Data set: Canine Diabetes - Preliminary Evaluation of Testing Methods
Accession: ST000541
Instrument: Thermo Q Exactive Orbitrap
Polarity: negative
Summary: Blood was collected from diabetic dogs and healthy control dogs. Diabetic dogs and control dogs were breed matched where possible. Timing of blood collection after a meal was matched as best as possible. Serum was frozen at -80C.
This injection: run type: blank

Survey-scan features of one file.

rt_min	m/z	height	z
11.33	188.9515	6.7e4	1
11.33	88.9877	4.0e4	-
11.34	229.1442	2.4e4	-
11.36	98.0244	4.7e4	-
11.37	136.0517	3.3e4	-
11.37	121.0519	2.2e4	-
11.39	93.0074	1.1e5	-
11.39	152.0353	4.1e4	-
11.39	330.2366	3.2e4	-
11.42	88.9877	4.7e4	-
11.42	221.0818	4.4e4	1
11.42	190.0509	5.2e4	1
11.42	264.1240	2.9e4	-
11.43	315.1812	9.0e4	1
11.44	90.9333	4.1e4	-
11.44	93.0074	1.0e5	-
11.47	155.1078	4.8e4	1
11.47	90.9333	3.9e4	-
11.47	93.0075	1.1e5	-
11.49	248.9799	2.9e4	-
11.50	90.9333	4.4e4	-
11.51	265.1418	2.5e4	-
11.51	183.1024	2.3e4	-
11.54	93.0075	1.2e5	-
11.55	331.2489	4.9e4	1
11.55	179.0711	2.1e4	-
11.56	270.2073	2.9e4	-
11.56	201.1496	5.2e4	1
11.56	122.0362	3.1e4	-
11.56	121.0519	2.7e4	-
11.57	88.9877	7.2e4	-
11.59	113.0171	2.1e4	-
11.60	93.0074	1.2e5	-
11.62	322.8864	2.4e4	-
11.63	207.1026	6.1e4	1
11.63	235.9259	2.5e4	-
11.64	92.9277	7.1e4	-
11.64	251.0924	6.9e4	-
11.64	387.1919	3.4e4	-
11.64	150.9414	3.1e4	-
